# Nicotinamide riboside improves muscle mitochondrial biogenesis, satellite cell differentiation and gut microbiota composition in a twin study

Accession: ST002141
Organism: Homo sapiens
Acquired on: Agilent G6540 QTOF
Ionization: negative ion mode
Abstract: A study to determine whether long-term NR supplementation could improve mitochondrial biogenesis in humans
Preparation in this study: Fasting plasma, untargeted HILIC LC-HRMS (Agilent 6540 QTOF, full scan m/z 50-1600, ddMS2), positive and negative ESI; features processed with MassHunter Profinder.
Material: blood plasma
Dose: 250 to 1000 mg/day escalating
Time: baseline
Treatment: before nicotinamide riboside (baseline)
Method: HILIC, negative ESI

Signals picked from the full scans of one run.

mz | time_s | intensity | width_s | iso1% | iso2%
342.990 | 345 | 8.8e2 | 15 | - | -
254.988 | 345 | 8.4e2 | 23 | - | -
438.997 | 346 | 9.4e2 | 15 | - | -
488.997 | 346 | 9.3e2 | 14 | - | -
218.989 | 346 | 1.2e3 | 15 | - | -
470.994 | 346 | 1.0e3 | 33 | - | -
670.999 | 346 | 8.8e2 | 4 | - | -
226.992 | 347 | 1.2e3 | 8 | - | -
423.002 | 347 | 1.1e3 | 5 | - | -
440.997 | 347 | 1.0e3 | 6 | - | -
450.996 | 347 | 9.6e2 | 18 | - | -
508.990 | 347 | 9.5e2 | 12 | - | -
794.998 | 347 | 8.4e2 | 7 | - | -
676.999 | 347 | 8.2e2 | 7 | - | -
334.993 | 348 | 1.1e3 | 18 | - | -
468.992 | 348 | 1.1e3 | 7 | - | -
418.995 | 348 | 1.0e3 | 6 | - | -
259.000 | 348 | 1.0e3 | 19 | - | -
458.992 | 348 | 9.3e2 | 50 | - | -
501.003 | 348 | 9.1e2 | 4 | - | -
420.997 | 348 | 9.0e2 | 14 | - | -
403.003 | 348 | 8.8e2 | 5 | - | -
292.991 | 348 | 8.4e2 | 6 | - | -
350.993 | 348 | 1.1e3 | 41 | - | -
298.994 | 348 | 1.0e3 | 13 | - | -
384.995 | 348 | 9.6e2 | 26 | - | -
435.000 | 348 | 9.6e2 | 4 | - | -
274.990 | 348 | 9.3e2 | 2 | - | -
536.999 | 348 | 8.8e2 | 42 | - | -
346.995 | 348 | 8.6e2 | 17 | - | -
480.998 | 348 | 8.5e2 | 23 | - | -
719.000 | 348 | 8.4e2 | 9 | - | -
368.995 | 349 | 1.0e3 | 17 | - | -
581.002 | 349 | 1.0e3 | 7 | - | -
408.995 | 349 | 9.8e2 | 23 | - | -
578.995 | 349 | 9.5e2 | 8 | - | -
368.990 | 350 | 1.0e3 | 10 | - | -
637.001 | 350 | 9.6e2 | 24 | - | -
432.995 | 350 | 9.0e2 | 12 | - | -
791.005 | 350 | 8.5e2 | 12 | - | -
376.989 | 350 | 1.1e3 | 7 | - | -
228.991 | 350 | 1.0e3 | 11 | - | -
566.997 | 350 | 9.4e2 | 20 | - | -
330.997 | 350 | 8.4e2 | 5 | - | -
591.001 | 350 | 8.4e2 | 33 | - | -
382.998 | 351 | 8.6e2 | 10 | - | -
394.983 | 351 | 1.0e3 | 6 | - | -
336.988 | 351 | 9.9e2 | 10 | - | -
735.001 | 351 | 8.2e2 | 49 | - | -
542.993 | 352 | 9.7e2 | 13 | - | -
572.996 | 352 | 9.4e2 | 43 | - | -
504.998 | 352 | 9.1e2 | 12 | - | -
478.989 | 352 | 8.3e2 | 7 | - | -
362.992 | 352 | 8.3e2 | 17 | - | -
402.997 | 353 | 9.7e2 | 8 | - | -
386.992 | 353 | 9.1e2 | 15 | - | -
548.993 | 353 | 8.8e2 | 4 | - | -
440.992 | 353 | 1.0e3 | 11 | - | -
306.997 | 353 | 9.3e2 | 10 | - | -
506.993 | 354 | 8.3e2 | 18 | - | -
551.000 | 354 | 8.2e2 | 16 | - | -
430.990 | 355 | 9.1e2 | 14 | - | -
642.994 | 355 | 8.9e2 | 10 | - | -
705.001 | 355 | 8.4e2 | 6 | - | -
733.003 | 355 | 8.4e2 | 3 | - | -
344.986 | 356 | 1.0e3 | 12 | - | -
535.003 | 356 | 9.0e2 | 12 | - | -
388.995 | 356 | 8.9e2 | 29 | - | -
434.995 | 356 | 1.1e3 | 9 | - | -
250.996 | 356 | 9.6e2 | 20 | - | -
332.999 | 356 | 9.3e2 | 2 | - | -
486.996 | 356 | 9.0e2 | 17 | - | -
485.002 | 356 | 8.2e2 | 8 | - | -
472.999 | 357 | 1.1e3 | 12 | - | -
469.000 | 357 | 1.0e3 | 5 | - | -
456.993 | 357 | 8.9e2 | 5 | - | -
632.995 | 357 | 8.5e2 | 9 | - | -
307.002 | 357 | 8.4e2 | 6 | - | -
394.986 | 357 | 9.9e2 | 5 | - | -
400.995 | 357 | 9.6e2 | 26 | - | -
423.001 | 358 | 1.0e3 | 4 | - | -
586.999 | 358 | 8.9e2 | 18 | - | -
436.991 | 358 | 8.8e2 | 18 | - | -
696.999 | 358 | 8.3e2 | 29 | - | -
694.995 | 359 | 1.1e3 | 13 | - | -
490.993 | 359 | 1.0e3 | 10 | - | -
474.995 | 359 | 9.9e2 | 18 | - | -
406.995 | 359 | 9.1e2 | 23 | - | -
647.001 | 359 | 8.9e2 | 15 | - | -
596.998 | 359 | 8.5e2 | 20 | - | -
522.993 | 360 | 9.8e2 | 15 | - | -
487.002 | 361 | 1.0e3 | 17 | - | -
638.996 | 361 | 8.9e2 | 16 | - | -
689.008 | 361 | 8.5e2 | 9 | - | -
460.996 | 361 | 8.4e2 | 20 | - | -
516.994 | 362 | 9.9e2 | 39 | - | -
280.985 | 362 | 9.4e2 | 14 | - | -
306.993 | 362 | 9.0e2 | 7 | - | -
326.995 | 362 | 1.1e3 | 6 | - | -
605.000 | 362 | 1.1e3 | 12 | - | -
439.001 | 362 | 9.3e2 | 11 | - | -
318.987 | 363 | 1.1e3 | 8 | - | -
569.002 | 363 | 1.0e3 | 21 | - | -
368.995 | 363 | 9.7e2 | 9 | - | -
324.994 | 363 | 8.9e2 | 10 | - | -
644.996 | 363 | 8.2e2 | 11 | - | -
500.994 | 363 | 8.2e2 | 16 | - | -
202.998 | 364 | 9.9e2 | 4 | - | -
344.986 | 364 | 9.2e2 | 6 | - | -
392.986 | 364 | 9.2e2 | 13 | - | -
292.989 | 364 | 8.6e2 | 28 | - | -
610.994 | 364 | 8.5e2 | 24 | - | -
506.999 | 364 | 8.2e2 | 4 | - | -
208.984 | 364 | 8.2e2 | 7 | - | -
613.000 | 364 | 8.2e2 | 10 | - | -
584.999 | 364 | 8.6e2 | 30 | - | -
300.994 | 364 | 8.5e2 | 28 | - | -
632.998 | 364 | 8.3e2 | 18 | - | -
274.995 | 364 | 8.3e2 | 9 | - | -
368.988 | 365 | 1.2e3 | 9 | - | -
509.002 | 365 | 9.8e2 | 4 | - | -
316.989 | 365 | 9.5e2 | 20 | - | -
435.000 | 365 | 8.9e2 | 7 | - | -
545.000 | 365 | 8.7e2 | 6 | - | -
444.993 | 365 | 8.6e2 | 21 | - | -
412.989 | 365 | 8.2e2 | 13 | - | -
408.993 | 365 | 1.2e3 | 46 | - | -
420.993 | 365 | 1.1e3 | 10 | - | -
440.997 | 365 | 9.5e2 | 16 | - | -
779.001 | 366 | 8.6e2 | 6 | - | -
707.003 | 366 | 8.3e2 | 25 | - | -
356.993 | 367 | 1.1e3 | 9 | - | -
556.999 | 367 | 9.2e2 | 40 | - | -
502.998 | 367 | 9.0e2 | 10 | - | -
519.001 | 367 | 8.4e2 | 16 | - | -
686.990 | 367 | 8.3e2 | 11 | - | -
464.999 | 367 | 8.7e2 | 33 | - | -
715.002 | 367 | 8.6e2 | 12 | - | -
746.996 | 367 | 8.5e2 | 17 | - | -
438.993 | 367 | 8.4e2 | 11 | - | -
256.989 | 368 | 9.1e2 | 5 | - | -
616.998 | 368 | 8.4e2 | 5 | - | -
664.993 | 368 | 8.1e2 | 7 | - | -
386.990 | 368 | 8.5e2 | 12 | - | -
524.994 | 368 | 8.2e2 | 9 | - | -
528.999 | 369 | 8.5e2 | 23 | - | -
558.997 | 369 | 8.4e2 | 15 | - | -
418.992 | 370 | 1.2e3 | 21 | - | -
562.993 | 370 | 9.2e2 | 7 | - | -
432.995 | 371 | 8.9e2 | 13 | - | -
543.000 | 372 | 1.0e3 | 39 | - | -
486.995 | 372 | 9.1e2 | 6 | - | -
546.996 | 372 | 8.8e2 | 13 | - | -
482.993 | 372 | 8.7e2 | 6 | - | -
321.000 | 372 | 8.6e2 | 9 | - | -
421.004 | 372 | 8.4e2 | 4 | - | -
186.103 | 372 | 9.6e2 | 8 | - | -
442.994 | 372 | 8.4e2 | 7 | - | -
262.993 | 373 | 8.3e2 | 8 | - | -
552.995 | 373 | 1.1e3 | 13 | - | -
341.001 | 373 | 9.8e2 | 15 | - | -
550.998 | 374 | 1.3e3 | 10 | - | -
466.996 | 374 | 1.2e3 | 9 | - | -
400.998 | 374 | 9.6e2 | 20 | - | -
426.992 | 374 | 9.1e2 | 17 | - | -
538.996 | 375 | 1.0e3 | 20 | - | -
376.991 | 375 | 1.0e3 | 22 | - | -
400.992 | 375 | 8.8e2 | 7 | - | -
402.997 | 375 | 1.0e3 | 10 | - | -
534.998 | 375 | 1.0e3 | 21 | - | -
581.001 | 375 | 9.3e2 | 14 | - | -
685.000 | 375 | 8.9e2 | 10 | - | -
673.003 | 375 | 8.8e2 | 27 | - | -
433.001 | 375 | 8.8e2 | 6 | - | -
370.995 | 375 | 8.8e2 | 28 | - | -
394.988 | 375 | 8.5e2 | 15 | - | -
372.998 | 375 | 8.5e2 | 18 | - | -
332.996 | 376 | 1.2e3 | 16 | - | -
274.996 | 376 | 1.1e3 | 10 | - | -
487.002 | 376 | 1.1e3 | 15 | - | -
368.994 | 376 | 1.1e3 | 12 | - | -
468.994 | 376 | 1.1e3 | 39 | - | -
218.989 | 376 | 1.0e3 | 43 | - | -
300.993 | 376 | 9.9e2 | 11 | - | -
454.996 | 376 | 9.7e2 | 45 | - | -
587.002 | 376 | 9.5e2 | 21 | - | -
315.040 | 376 | 9.3e2 | 8 | - | -
388.996 | 376 | 8.9e2 | 13 | - | -
603.010 | 376 | 8.7e2 | 4 | - | -
202.996 | 376 | 8.6e2 | 4 | - | -
476.992 | 376 | 8.5e2 | 9 | - | -
588.996 | 376 | 8.4e2 | 7 | - | -
314.992 | 376 | 8.3e2 | 9 | - | -
614.999 | 376 | 8.3e2 | 20 | - | -
318.987 | 376 | 1.1e3 | 8 | - | -
500.998 | 376 | 9.6e2 | 21 | - | -
532.998 | 376 | 9.3e2 | 53 | - | -
436.998 | 376 | 9.1e2 | 15 | - | -
281.036 | 376 | 8.9e2 | 4 | - | -
286.992 | 376 | 8.8e2 | 6 | - | -
261.000 | 376 | 8.5e2 | 4 | - | -
604.993 | 376 | 8.2e2 | 10 | - | -
565.001 | 377 | 1.1e3 | 29 | - | -
490.996 | 377 | 1.0e3 | 15 | - | -
382.996 | 377 | 9.9e2 | 23 | - | -
230.988 | 377 | 9.6e2 | 19 | - | -
448.998 | 377 | 9.5e2 | 12 | - | -
296.995 | 377 | 8.9e2 | 32 | - | -
416.996 | 377 | 8.7e2 | 12 | - | -
378.997 | 377 | 8.7e2 | 32 | - | -
338.997 | 378 | 1.1e3 | 12 | - | -
498.991 | 378 | 8.5e2 | 9 | - | -
366.993 | 378 | 9.4e2 | 6 | - | -
654.998 | 378 | 8.4e2 | 29 | - | -
302.989 | 379 | 9.5e2 | 40 | - | -
644.997 | 379 | 9.2e2 | 12 | - | -
488.995 | 379 | 9.0e2 | 37 | - | -
391.001 | 379 | 8.9e2 | 12 | - | -
494.995 | 379 | 8.7e2 | 23 | - | -
452.995 | 379 | 9.0e2 | 5 | - | -
472.997 | 380 | 9.5e2 | 18 | - | -
723.002 | 380 | 8.7e2 | 9 | - | -
505.003 | 380 | 8.6e2 | 11 | - | -
653.000 | 381 | 8.8e2 | 12 | - | -
510.997 | 381 | 8.6e2 | 14 | - | -
421.002 | 381 | 8.6e2 | 5 | - | -
368.988 | 382 | 1.1e3 | 12 | - | -
647.003 | 382 | 8.9e2 | 5 | - | -
683.002 | 382 | 8.5e2 | 36 | - | -
721.007 | 382 | 8.4e2 | 10 | - | -
334.993 | 383 | 8.9e2 | 23 | - | -
463.000 | 383 | 8.3e2 | 7 | - | -
300.005 | 383 | 1.0e3 | 12 | - | -
457.000 | 383 | 9.5e2 | 10 | - | -
1060.005 | 383 | 8.6e2 | 10 | - | -
417.001 | 383 | 8.4e2 | 9 | - | -
226.995 | 384 | 1.2e3 | 9 | - | -
502.999 | 384 | 8.5e2 | 10 | - | -
430.997 | 384 | 9.3e2 | 10 | - | -
378.996 | 384 | 9.1e2 | 6 | - | -
360.995 | 385 | 1.0e3 | 28 | - | -
484.988 | 385 | 9.1e2 | 9 | - | -
711.989 | 386 | 1.1e3 | 12 | - | -
456.994 | 386 | 1.0e3 | 30 | - | -
376.993 | 386 | 9.3e2 | 11 | - | -
504.997 | 386 | 9.1e2 | 5 | - | -
284.997 | 386 | 8.9e2 | 20 | - | -
635.001 | 386 | 1.0e3 | 24 | - | -
483.000 | 386 | 9.1e2 | 8 | - | -
560.996 | 386 | 8.2e2 | 34 | - | -
324.993 | 387 | 1.1e3 | 43 | - | -
1080.989 | 387 | 8.4e2 | 17 | - | -
1405.015 | 387 | 9.4e2 | 8 | - | -
434.994 | 388 | 1.0e3 | 28 | - | -
498.996 | 388 | 9.0e2 | 2 | - | -
488.995 | 389 | 9.6e2 | 4 | - | -
294.984 | 389 | 9.6e2 | 7 | - | -
388.993 | 389 | 9.0e2 | 13 | - | -
665.002 | 389 | 8.4e2 | 12 | - | -
603.002 | 390 | 8.3e2 | 15 | - | -
866.109 | 390 | 1.2e3 | 2 | - | -
342.994 | 390 | 1.0e3 | 15 | - | -
352.989 | 391 | 1.2e3 | 3 | - | -
454.993 | 391 | 1.1e3 | 10 | - | -
525.000 | 391 | 9.2e2 | 9 | - | -
711.000 | 391 | 9.1e2 | 38 | - | -
362.988 | 391 | 8.3e2 | 4 | - | -
376.988 | 392 | 1.0e3 | 6 | - | -
322.993 | 392 | 9.1e2 | 26 | - | -
484.996 | 392 | 8.6e2 | 15 | - | -
432.995 | 392 | 8.4e2 | 18 | - | -
452.996 | 392 | 8.3e2 | 9 | - | -
490.997 | 393 | 9.3e2 | 7 | - | -
262.995 | 393 | 9.3e2 | 21 | - | -
734.993 | 393 | 9.3e2 | 18 | - | -
392.990 | 393 | 8.7e2 | 17 | - | -
386.993 | 393 | 8.2e2 | 18 | - | -
326.991 | 394 | 1.1e3 | 43 | - | -
600.992 | 394 | 9.7e2 | 7 | - | -
597.000 | 394 | 8.5e2 | 33 | - | -
555.000 | 394 | 8.4e2 | 13 | - | -
616.995 | 394 | 8.4e2 | 13 | - | -
356.995 | 394 | 1.2e3 | 25 | - | -
438.991 | 394 | 8.4e2 | 6 | - | -
410.995 | 394 | 8.4e2 | 19 | - | -
236.980 | 394 | 8.3e2 | 18 | - | -
617.003 | 394 | 8.3e2 | 5 | - | -
661.006 | 395 | 9.4e2 | 18 | - | -
226.995 | 395 | 9.3e2 | 14 | - | -
514.991 | 395 | 8.2e2 | 7 | - | -
300.993 | 396 | 1.0e3 | 50 | - | -
502.992 | 396 | 9.4e2 | 18 | - | -
466.996 | 396 | 9.1e2 | 30 | - | -
630.998 | 396 | 8.6e2 | 22 | - | -
462.994 | 396 | 8.3e2 | 13 | - | -
338.994 | 397 | 8.3e2 | 29 | - | -
473.002 | 397 | 9.4e2 | 21 | - | -
486.993 | 397 | 9.1e2 | 13 | - | -
482.996 | 397 | 8.5e2 | 4 | - | -
658.999 | 397 | 8.3e2 | 16 | - | -
440.996 | 398 | 1.0e3 | 21 | - | -
402.996 | 398 | 1.0e3 | 7 | - | -
450.997 | 398 | 1.0e3 | 11 | - | -
294.985 | 398 | 1.1e3 | 12 | - | -
400.999 | 398 | 1.0e3 | 10 | - | -
438.998 | 398 | 8.6e2 | 15 | - | -
540.997 | 398 | 8.5e2 | 39 | - | -
755.005 | 398 | 8.3e2 | 9 | - | -
408.994 | 399 | 9.5e2 | 21 | - | -
604.995 | 399 | 8.3e2 | 25 | - | -
298.995 | 400 | 8.4e2 | 35 | - | -
535.004 | 400 | 8.6e2 | 8 | - | -
508.992 | 400 | 8.3e2 | 18 | - | -
374.991 | 401 | 9.3e2 | 5 | - | -
523.001 | 401 | 9.1e2 | 7 | - | -
296.993 | 401 | 9.0e2 | 3 | - | -
474.993 | 401 | 8.4e2 | 23 | - | -
382.997 | 402 | 1.0e3 | 12 | - | -
516.998 | 402 | 9.9e2 | 29 | - | -
638.995 | 402 | 9.4e2 | 13 | - | -
590.988 | 402 | 8.9e2 | 6 | - | -
322.993 | 402 | 8.7e2 | 9 | - | -
302.991 | 402 | 8.6e2 | 15 | - | -
613.003 | 402 | 8.4e2 | 6 | - | -
637.003 | 402 | 8.3e2 | 23 | - | -
432.996 | 402 | 1.0e3 | 25 | - | -
453.001 | 402 | 8.8e2 | 12 | - | -
621.002 | 402 | 8.5e2 | 20 | - | -
342.991 | 402 | 8.4e2 | 7 | - | -
503.001 | 402 | 8.2e2 | 7 | - | -
440.993 | 403 | 1.2e3 | 17 | - | -
390.996 | 403 | 1.1e3 | 44 | - | -
318.986 | 403 | 1.1e3 | 31 | - | -
452.994 | 403 | 9.2e2 | 7 | - | -
334.998 | 404 | 8.2e2 | 5 | - | -
464.997 | 405 | 9.0e2 | 12 | - | -
534.996 | 405 | 8.3e2 | 7 | - | -
422.967 | 405 | 1.1e3 | 9 | - | -
434.996 | 405 | 8.3e2 | 18 | - | -
412.990 | 405 | 8.2e2 | 5 | - | -
228.993 | 406 | 9.2e2 | 8 | - | -
506.989 | 406 | 9.1e2 | 9 | - | -
376.991 | 406 | 8.4e2 | 19 | - | -
422.997 | 407 | 1.1e3 | 8 | - | -
458.996 | 407 | 8.8e2 | 6 | - | -
582.996 | 408 | 8.2e2 | 24 | - | -
382.996 | 408 | 9.5e2 | 24 | - | -
448.991 | 409 | 1.0e3 | 6 | - | -
424.991 | 409 | 9.0e2 | 8 | - | -
504.999 | 409 | 8.6e2 | 16 | - | -
353.002 | 409 | 8.5e2 | 6 | - | -
396.992 | 409 | 1.1e3 | 21 | - | -
438.996 | 409 | 9.6e2 | 18 | - | -
566.996 | 409 | 9.4e2 | 75 | - | -
576.997 | 409 | 9.1e2 | 8 | - | -
418.993 | 409 | 9.1e2 | 31 | - | -
663.000 | 409 | 8.9e2 | 25 | - | -
492.998 | 409 | 8.6e2 | 34 | - | -
414.998 | 410 | 9.0e2 | 23 | - | -
406.996 | 411 | 1.1e3 | 6 | - | -
472.996 | 411 | 9.6e2 | 31 | - | -
484.999 | 411 | 9.2e2 | 29 | - | -
500.998 | 411 | 8.9e2 | 6 | - | -
584.995 | 411 | 8.8e2 | 13 | - | -
488.996 | 411 | 8.8e2 | 31 | - | -
470.990 | 411 | 8.3e2 | 4 | - | -
588.998 | 411 | 8.3e2 | 18 | - | -
687.002 | 411 | 8.7e2 | 8 | - | -
294.987 | 412 | 1.0e3 | 13 | - | -
399.000 | 412 | 9.6e2 | 9 | - | -
600.994 | 412 | 8.5e2 | 6 | - | -
236.983 | 412 | 8.3e2 | 6 | - | -
426.990 | 413 | 1.0e3 | 21 | - | -
306.997 | 413 | 9.8e2 | 12 | - | -
483.001 | 413 | 9.2e2 | 2 | - | -
218.989 | 413 | 8.6e2 | 29 | - | -
372.999 | 413 | 8.3e2 | 3 | - | -
537.002 | 414 | 9.0e2 | 13 | - | -
572.999 | 414 | 8.5e2 | 64 | - | -
417.000 | 414 | 8.2e2 | 12 | - | -
368.991 | 414 | 1.0e3 | 20 | - | -
514.997 | 414 | 9.8e2 | 28 | - | -
468.990 | 415 | 1.0e3 | 8 | - | -
649.001 | 415 | 9.8e2 | 62 | - | -
529.000 | 415 | 8.4e2 | 18 | - | -
391.001 | 416 | 1.1e3 | 18 | - | -
513.000 | 416 | 9.4e2 | 8 | - | -
502.995 | 416 | 8.9e2 | 12 | - | -
456.989 | 416 | 8.4e2 | 4 | - | -
466.997 | 416 | 1.0e3 | 4 | - | -
550.997 | 416 | 8.5e2 | 21 | - | -
400.994 | 417 | 9.6e2 | 16 | - | -
500.995 | 417 | 8.7e2 | 12 | - | -
677.002 | 417 | 8.5e2 | 4 | - | -
522.997 | 417 | 8.2e2 | 15 | - | -
341.000 | 417 | 1.2e3 | 24 | - | -
314.989 | 417 | 1.1e3 | 29 | - | -
384.995 | 417 | 1.1e3 | 48 | - | -
567.005 | 417 | 9.4e2 | 6 | - | -
603.002 | 417 | 8.4e2 | 27 | - | -
